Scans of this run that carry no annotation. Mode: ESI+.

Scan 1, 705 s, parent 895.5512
893.522:100 835.513:70 833.508:28 775.493:24 836.512:23 892.510:18 776.499:16 773.478:12 834.509:12 891.514:9 715.487:9 837.523:9 774.479:9 713.460:7 655.445:7 777.506:7 337.102:5 653.432:5 832.508:4 145.102:4 453.404:4 454.411:4 361.279:4 125.058:4 892.635:4 891.627:3 299.271:3 215.181:3

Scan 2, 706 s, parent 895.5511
893.521:100 835.516:49 836.522:28 833.506:18 775.496:18 892.514:17 776.504:11 773.486:10 834.505:10 715.472:9 891.517:7 655.450:7 716.471:7 837.516:6 121.102:5 454.415:5 95.085:5 774.483:5 713.459:5 892.584:4 133.088:4 162.138:4 831.477:4 217.189:3 832.508:3 837.451:3 119.083:3 838.520:3

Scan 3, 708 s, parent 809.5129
807.490:100 749.478:71 689.457:41 747.467:39 750.480:27 687.441:22 629.442:22 690.463:18 805.473:17 748.468:11 688.441:11 806.478:10 567.404:8 751.483:8 627.415:7 569.421:7 630.440:6 121.098:6 686.440:6 751.416:6 365.140:6 159.117:6 690.414:5 173.133:4 231.211:4 691.470:4 428.396:4 509.394:4

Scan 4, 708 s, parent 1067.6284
1065.593:100 1007.591:33 1008.594:21 1064.576:15 1005.594:12 947.581:12 1006.579:9 948.567:8 637.307:8 1009.598:6 506.457:6 945.554:6 1063.598:5 686.513:5 1064.667:5 135.116:5 173.135:5 213.164:5 625.479:5 229.194:4 187.148:4 157.099:4 359.018:4 1004.575:4 324.272:4 1010.583:3 659.280:3 888.536:3

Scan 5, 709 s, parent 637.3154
581.241:100 525.179:40 393.085:37 337.022:32 582.246:29 526.181:9 147.118:8 469.119:7 394.088:7 583.246:5 635.402:4 239.046:4 338.024:4 527.188:3 295.110:3 470.124:2 337.100:2 133.102:2 413.050:2 577.372:2 189.165:1 355.034:1 471.128:1 175.013:1 227.046:1 634.406:1 575.381:1 457.359:1

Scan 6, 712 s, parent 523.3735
463.338:100 521.340:90 461.319:82 403.320:49 401.299:36 403.284:33 404.319:25 464.342:20 462.323:15 327.193:15 341.278:11 191.179:10 95.083:9 447.284:9 389.248:9 221.154:8 117.090:8 402.316:8 167.141:7 133.082:7 193.157:6 301.285:6 217.156:6 294.285:6 111.083:6 371.240:5 465.337:5 313.196:5

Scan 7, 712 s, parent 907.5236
847.474:100 787.456:41 849.487:40 848.484:38 789.463:29 903.483:22 788.463:20 905.497:19 586.423:18 466.371:17 905.610:13 851.501:13 187.145:12 147.120:12 385.814:11 904.547:11 845.473:11 467.430:10 465.364:10 505.351:10 707.472:10 551.324:10 728.442:10 394.187:10 771.424:9 381.136:9 408.375:9 727.479:9

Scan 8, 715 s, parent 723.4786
721.447:100 663.443:63 603.427:39 661.432:38 601.410:27 664.450:24 662.431:19 543.406:17 604.427:15 720.442:11 544.411:9 602.408:9 665.459:8 541.389:7 605.433:7 409.288:6 402.383:5 135.113:5 605.386:5 542.430:5 481.374:5 95.087:4 365.134:4 659.408:4 483.367:4 401.374:4 542.391:4 149.139:4

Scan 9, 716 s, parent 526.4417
523.349:100 524.358:68 463.336:56 327.206:39 464.336:36 133.090:26 403.308:26 133.076:26 177.113:25 193.160:19 523.589:17 283.168:15 147.113:13 121.099:12 211.094:11 404.322:11 524.604:11 123.115:10 173.118:10 524.829:10 524.303:10 136.116:10 509.395:9 134.090:9 233.074:9 149.095:8 253.109:8 203.187:8

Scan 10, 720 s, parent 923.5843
921.551:100 863.541:38 861.533:21 864.547:20 920.542:15 862.532:15 803.532:15 801.517:11 865.545:10 919.527:10 744.499:8 804.524:7 743.504:7 921.997:7 173.154:6 802.512:6 741.493:5 867.501:5 683.495:5 920.631:4 866.570:4 805.494:3 223.167:3 742.493:3 681.467:3 311.266:3 860.512:3 221.137:3

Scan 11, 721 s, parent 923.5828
921.551:100 864.551:31 863.544:31 861.531:24 803.527:21 919.545:13 804.530:12 862.529:11 801.509:11 920.558:8 865.548:8 481.447:6 922.007:6 741.491:6 743.500:6 683.486:5 742.488:5 135.115:4 866.566:4 863.651:3 800.490:3 177.168:3 285.223:3 744.500:3 859.513:3 623.466:3 121.101:3 165.164:3

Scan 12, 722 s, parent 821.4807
761.448:100 763.454:51 762.443:50 763.500:34 701.425:32 641.403:32 819.505:24 581.385:24 703.445:20 819.459:18 702.421:17 642.413:16 819.570:12 323.296:12 704.428:11 217.193:10 764.409:10 764.456:9 765.454:8 439.350:8 311.265:8 582.377:8 521.356:8 337.101:7 761.326:7 149.133:7 499.351:7 559.332:7

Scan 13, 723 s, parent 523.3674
463.338:100 461.322:52 403.315:47 464.344:34 521.347:31 401.300:26 463.297:22 404.320:20 462.323:19 177.113:11 123.114:11 96.088:10 279.157:9 521.289:8 151.108:8 171.095:8 133.087:8 165.127:7 137.135:7 95.086:7 298.346:7 520.837:7 193.119:6 107.090:6 322.327:6 321.310:6 402.307:6 175.147:5

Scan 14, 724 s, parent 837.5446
837.533:100 835.518:44 777.506:27 775.497:13 778.511:13 717.493:10 715.479:9 776.498:7 718.489:6 657.467:5 834.498:5 833.505:5 656.452:4 655.456:4 779.457:3 716.476:3 597.450:3 135.116:3 658.476:2 774.480:2 773.482:2 595.430:2 780.471:2 598.464:2 177.114:2 834.590:2 147.117:2 365.131:2

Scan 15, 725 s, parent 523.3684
463.341:100 521.350:62 403.318:48 401.306:35 461.323:29 464.344:24 465.346:17 341.284:15 177.165:8 404.316:8 189.112:8 461.279:8 303.300:7 460.309:7 521.474:7 95.086:7 209.152:6 215.123:6 191.173:6 402.772:6 174.136:6 435.206:6 113.092:6 339.319:6 99.042:5 135.129:5 187.147:5 243.153:5

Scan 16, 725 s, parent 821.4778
821.466:100 761.449:29 762.449:10 763.459:8 581.380:7 701.424:6 703.462:4 819.555:4 641.404:4 702.422:4 642.400:4 173.133:3 819.442:3 171.115:3 439.352:3 764.466:3 223.097:2 109.101:2 765.480:2 135.114:2 174.136:2 172.131:2 175.148:2 509.354:2 189.166:2 643.411:2 818.551:2 479.296:2

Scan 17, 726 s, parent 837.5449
835.519:100 777.512:46 775.496:34 717.489:32 778.516:31 776.503:20 715.471:18 657.463:18 718.494:17 834.501:14 833.506:13 133.085:11 658.474:10 779.523:9 655.452:9 834.605:8 656.448:7 716.472:7 597.449:6 177.113:5 777.431:5 595.410:4 598.454:4 773.483:4 537.418:4 595.439:4 455.434:4 779.434:4

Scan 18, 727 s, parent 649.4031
337.105:100 589.373:22 338.107:13 529.349:11 647.411:10 469.328:10 591.379:9 590.365:6 531.371:6 530.356:4 365.134:4 647.534:3 592.396:3 646.406:2 647.322:2 587.350:2 337.054:2 203.176:2 124.116:2 339.111:2 388.334:2 471.336:2 191.188:2 195.101:2 329.322:1 111.115:1 531.298:1 163.146:1

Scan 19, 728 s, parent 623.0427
623.034:100 540.009:78 558.020:28 477.989:24 621.366:20 393.967:19 620.447:17 541.008:12 415.969:12 413.972:11 475.988:10 455.985:10 621.438:9 619.441:9 561.340:7 289.939:7 457.986:7 353.958:7 331.953:7 354.940:6 245.938:6 351.960:5 501.324:5 373.953:5 478.994:5 292.924:5 503.378:5 494.017:5

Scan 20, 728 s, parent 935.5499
875.515:100 877.522:29 876.514:27 815.497:23 816.492:19 933.549:17 817.499:16 494.407:15 878.530:15 135.117:14 555.432:12 933.599:12 696.483:12 493.416:11 695.455:10 755.464:9 813.467:9 757.478:9 933.024:9 903.479:9 497.459:8 711.424:8 728.477:8 879.559:8 385.317:8 932.586:8 189.170:8 215.178:8

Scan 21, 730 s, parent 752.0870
749.480:100 750.486:61 173.153:49 231.195:26 115.112:21 689.459:19 691.473:18 175.133:18 233.176:18 174.158:14 117.091:13 690.460:12 692.486:10 185.134:9 748.473:9 289.241:9 243.175:8 214.159:8 629.442:7 407.305:5 291.221:5 543.390:4 405.325:4 251.186:4 631.453:4 688.455:4 737.510:4 369.265:4

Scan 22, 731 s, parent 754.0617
751.494:100 173.154:54 752.496:53 231.195:20 115.112:19 117.091:18 750.485:15 691.477:14 233.174:12 289.235:9 175.134:8 214.156:7 185.133:6 429.292:6 174.155:6 692.484:5 347.282:5 631.449:4 371.235:4 232.194:4 307.246:3 369.267:3 249.205:3 234.175:3 243.177:3 365.136:3 690.468:3 571.414:3

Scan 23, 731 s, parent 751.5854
749.482:100 173.154:50 231.194:23 691.481:22 115.112:20 117.090:19 689.460:18 175.133:17 233.177:15 692.475:10 748.470:10 289.236:8 249.207:7 185.139:7 369.262:6 429.285:5 159.138:5 214.159:5 232.193:5 291.213:5 629.441:4 630.431:4 748.531:4 174.155:4 749.378:4 631.414:4 693.472:4 690.466:4

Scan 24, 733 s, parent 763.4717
703.439:100 643.420:45 705.454:43 704.443:37 644.420:20 761.446:18 449.285:17 583.396:13 701.437:12 523.377:11 191.148:10 585.424:10 645.419:9 584.402:9 177.166:9 465.365:8 444.382:8 257.152:8 292.166:8 189.165:8 256.256:7 365.133:7 159.120:7 760.527:7 269.254:7 231.211:6 492.228:6 265.097:6

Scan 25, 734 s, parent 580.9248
579.386:100 233.174:96 117.091:92 519.370:81 579.353:74 521.347:66 505.337:59 175.130:55 389.252:42 578.414:39 371.242:34 291.211:33 282.280:32 521.383:32 157.104:31 409.258:28 255.156:27 445.280:26 487.319:25 579.205:25 522.375:24 524.354:23 337.106:23 563.358:23 372.240:23 465.338:22 561.359:22 563.386:21

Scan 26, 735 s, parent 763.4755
703.436:100 643.417:65 704.437:43 761.510:31 705.452:30 645.421:24 644.422:21 583.396:17 761.444:16 706.447:15 355.288:13 585.410:12 523.379:10 584.403:10 365.129:10 442.378:9 421.237:9 137.134:9 449.317:8 337.099:8 150.135:8 173.154:8 759.509:8 203.129:7 759.259:7 449.280:7 646.439:7 760.485:7

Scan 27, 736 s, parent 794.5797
794.568:100 792.597:7 792.508:5 791.499:5 735.467:3 735.500:3 733.478:3 731.483:3 337.107:2 732.480:2 367.290:2 675.484:2 253.143:2 197.136:1 520.321:1 449.303:1 227.136:1 243.149:1 173.150:1 233.154:1 395.328:1 701.406:1 133.082:1 261.231:1 790.574:1 673.473:1 465.324:1 480.378:1

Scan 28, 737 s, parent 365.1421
243.096:100 363.291:71 149.132:36 114.090:30 253.142:30 163.073:29 137.097:29 100.101:27 165.092:26 241.190:26 164.077:24 95.084:24 99.072:23 193.083:22 223.089:22 305.238:22 223.026:21 258.099:20 362.279:20

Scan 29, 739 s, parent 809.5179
749.475:100 807.487:86 750.490:54 689.458:44 629.440:38 747.463:33 569.410:33 748.471:32 687.448:29 806.573:20 337.105:19 751.510:18 807.568:17 323.134:15 263.133:14 630.445:14 690.463:12 211.095:12 691.476:12 487.408:11 568.412:11 805.509:11 807.363:11 779.952:11 119.087:10 806.517:10 149.134:10 132.994:10

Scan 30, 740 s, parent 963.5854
903.536:100 905.548:50 961.527:40 783.499:37 904.552:35 843.537:34 961.630:33 523.447:30 643.502:27 845.541:21 844.527:20 135.116:18 905.610:18 906.567:18 522.440:17 131.083:17 163.149:16 123.116:16 961.704:16 714.964:16 582.460:15 189.197:15 784.501:15 177.084:15 744.594:15 837.548:14 504.435:14 784.536:14

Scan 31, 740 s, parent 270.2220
225.160:100 168.101:33 207.148:21 167.115:15 226.151:12 140.108:9 270.221:9 126.092:8 179.117:7 169.105:7 230.141:5 99.044:4 157.101:4 224.129:4 143.086:4 141.108:3 124.061:3 141.090:3 210.090:3 165.066:3 124.112:3 112.071:3 149.137:2 160.169:2 169.056:2 240.228:2 151.160:2 203.143:2

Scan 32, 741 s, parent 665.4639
665.456:100 663.443:65 605.435:55 603.425:42 543.397:24 545.418:21 604.433:18 337.105:17 606.440:15 544.403:14 485.388:13 483.378:9 607.441:7 662.434:7 546.420:6 95.086:6 484.381:6 174.972:6 606.395:5 338.098:5 195.100:4 97.100:4 439.217:4 661.961:3 602.409:3 259.238:3 175.142:3 287.271:3

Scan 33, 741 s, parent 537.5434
282.279:100 283.281:24 281.295:18 299.305:16 535.316:4 300.308:3 475.307:3 177.089:3 535.376:3 499.345:3 415.286:2 225.078:2 284.289:2 254.245:2 477.324:2 327.201:1 310.315:1 337.109:1 444.357:1 364.186:1 534.338:1 107.083:1 515.384:1 277.144:1 125.098:1 235.172:1 213.075:1 135.077:1

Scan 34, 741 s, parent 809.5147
809.504:100 749.481:36 807.494:31 750.482:15 689.458:13 747.469:9 690.471:8 630.436:7 807.582:7 751.496:5 629.433:5 805.483:4 323.146:4 353.258:4 695.433:4 806.562:3 378.213:3 261.102:3 245.197:3 497.322:3 628.426:3 748.466:3 283.259:3 749.563:3 341.157:3 503.268:3 569.413:3 790.552:3

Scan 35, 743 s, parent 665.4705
663.445:100 605.435:54 603.421:52 545.417:26 543.406:23 485.394:15 606.442:14 485.361:12 604.422:11 544.402:11 662.431:9 483.384:9 495.260:8 636.910:8 636.403:7 546.424:7 607.390:7 337.104:6 551.325:5 165.129:5 484.383:5 486.373:5 365.133:4 177.160:4 309.179:4 486.411:4 484.351:4 477.337:4

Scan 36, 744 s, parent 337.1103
224.131:100 294.174:29 165.089:20 335.346:18 296.326:18 335.169:14 108.041:13 121.103:13 140.889:12 125.110:12 226.081:12 123.076:11 293.185:11 163.072:11 189.139:11 208.146:11 149.057:10 233.156:10 257.168:10 306.179:10 102.069:10 99.043:9 191.108:9 247.024:9

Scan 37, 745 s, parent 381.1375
291.171:100 336.226:92 234.112:41 206.117:37 225.159:35 279.172:33 180.105:32 226.159:32 237.108:32 182.115:30 126.088:30 340.107:28 159.112:25 178.084:23 232.083:23 217.185:23 219.140:23 362.316:22 322.215:21 193.081:21 209.103:21 379.310:20 136.085:20 157.097:19 334.231:18 349.163:18 179.108:18 153.055:17

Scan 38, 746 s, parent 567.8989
133.086:100 177.113:66 333.186:43 221.140:35 283.177:19 421.239:19 188.105:19 505.347:16 144.077:15 377.216:15 565.371:13 285.279:13 117.090:12 329.308:11 463.253:11 566.379:10 289.163:10 334.197:9 166.089:9 124.082:9 419.229:8 445.337:8 146.097:8 155.099:7 199.095:7 199.127:7 443.287:7

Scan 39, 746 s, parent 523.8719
133.086:100 521.347:95 177.112:87 522.341:42 377.214:39 289.163:29 333.189:29 283.174:27 221.139:24 188.103:23 144.080:22 265.163:20 463.336:19 178.114:18 166.087:16 471.329:14 111.073:14 353.214:13 421.242:12 463.255:12 375.200:11 331.185:11 419.233:11 290.167:10

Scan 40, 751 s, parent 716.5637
133.087:100 699.518:34 283.261:28 700.517:25 285.279:23 239.148:21 177.114:18 329.301:16 127.148:16 221.136:15 713.486:14 117.092:14 401.374:14 714.535:14 189.163:12 286.276:12 175.152:10 365.129:9 714.487:9 714.415:9 119.088:9 178.120:9 713.406:8 417.222:8 373.269:8 109.101:8 125.138:7 521.423:7

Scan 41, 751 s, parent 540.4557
282.280:100 133.085:60 283.276:27 177.112:23 327.200:12 524.426:11 241.254:10 523.416:9 281.293:9 285.281:8 299.306:7 538.341:7 264.127:7 113.132:7 239.151:6 97.099:6 133.065:6 109.097:5 329.308:5 153.127:5 523.361:5 537.343:4 123.116:4 330.311:4 538.431:4 139.073:4 197.224:4 487.310:4

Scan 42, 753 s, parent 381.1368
381.131:100 336.224:8 234.108:8 337.234:4 292.169:4 291.170:3 126.092:3 178.122:3 295.199:3 225.153:2 265.153:2 194.083:2 323.178:2 379.281:2 263.157:2 307.117:2 147.117:2 279.169:2 361.161:2 108.088:2 157.100:2 206.120:2 312.245:2 263.179:2 313.133:2 187.154:1 169.052:1 312.195:1

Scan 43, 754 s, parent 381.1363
381.132:100 336.228:11 291.174:9 234.116:7 206.122:5 149.061:3 292.174:3 295.202:3 112.074:3 365.308:3 126.089:3 188.101:3 181.112:2 161.074:2 251.093:2 336.177:2 121.107:2 157.102:2 235.115:2 336.149:2 337.130:2 281.193:2 259.075:2 379.272:2 133.083:2 261.114:2 124.024:2 295.155:2

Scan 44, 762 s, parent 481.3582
479.253:100 423.303:86 123.114:70 189.111:61 329.169:61 191.101:60 199.094:60 150.139:58 159.115:58 479.329:58 213.152:57 418.279:55 115.080:54 225.035:54 226.145:54 137.056:52 139.050:52 463.319:51 151.091:50 138.100:48 179.066:48 165.094:48 221.076:48 420.316:48 151.065:47 269.165:47 365.134:46 193.085:46

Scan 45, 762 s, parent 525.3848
523.361:100 211.093:32 313.273:20 337.107:12 189.166:10 212.090:9 95.083:9 310.284:7 341.269:7 97.104:7 247.151:7 522.590:6 243.117:6 271.121:6 230.152:6 349.176:6 297.296:6 364.223:6 121.100:5 479.334:5 109.088:5 133.086:5 381.147:5 179.103:5 243.022:5 107.086:5 195.101:5 163.071:5

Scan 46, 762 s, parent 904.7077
173.154:100 115.113:50 901.629:30 231.193:21 902.637:21 117.090:20 233.175:18 845.533:15 902.129:14 174.160:13 846.542:11 175.130:9 847.535:9 232.200:8 151.146:6 449.322:6 177.109:6 123.118:6 903.128:5 289.237:5 561.394:5 116.111:5 365.132:5 291.218:4 191.168:4 649.404:4 902.489:4 299.064:4

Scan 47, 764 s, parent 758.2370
299.061:100 359.027:53 239.095:48 167.055:34 415.035:30 225.042:26 355.069:25 300.061:24 281.053:19 429.086:19 301.059:17 360.030:17 503.107:15 149.044:14 416.039:14 356.070:14 430.089:12 344.978:11 341.018:11 361.025:10 282.048:10 168.055:10 504.114:9 417.037:9 221.082:9 240.097:8 283.048:8 285.011:7

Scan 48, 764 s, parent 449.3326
415.331:100 360.321:85 333.163:70 119.087:62 289.139:62 257.168:59 139.068:58 409.257:57 278.133:57 237.125:56 306.265:55 369.212:50 129.069:49 173.094:49 249.143:48 358.303:48 387.194:48 347.095:48 153.016:47 206.124:47 405.298:47

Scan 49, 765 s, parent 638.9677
637.423:100 117.090:75 175.134:54 233.178:38 505.328:35 577.405:30 447.289:28 389.251:27 133.086:27 545.356:26 186.123:21 108.085:21 337.106:19 371.231:19 636.702:19 563.365:19 423.284:17 95.090:17 579.417:17 221.134:16 313.198:16 619.491:16 635.370:15 636.494:14 331.205:14 335.195:14 363.262:13 215.139:13

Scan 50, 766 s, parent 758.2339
299.061:100 359.027:47 239.095:41 355.070:35 415.037:34 167.056:29 300.062:26 429.087:25 281.050:22 360.029:22 503.101:21 225.043:20 301.060:18 344.972:16 430.087:15 341.016:14 504.105:13 505.109:12 356.065:11 221.088:11 361.030:10 282.050:9 431.087:9 416.037:9 240.098:8 417.035:8 241.091:7 285.009:6

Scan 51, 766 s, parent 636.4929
175.131:100 283.261:100 117.089:99 291.217:39 633.445:39 133.085:36 233.173:36 177.109:36 505.340:29 634.432:29 186.122:28 157.122:25 465.328:25 353.209:24 389.249:24 188.102:23 636.494:22 619.490:21 602.367:21 506.337:21 284.256:20 601.372:20 323.146:19 313.193:19 337.103:19 331.203:18 292.220:18 115.075:18

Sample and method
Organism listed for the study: Colostethus panamansis
Instrument: maXis
Extract: ethyl acetate
Medium: R2A broth
Setting: ventral skin
Project: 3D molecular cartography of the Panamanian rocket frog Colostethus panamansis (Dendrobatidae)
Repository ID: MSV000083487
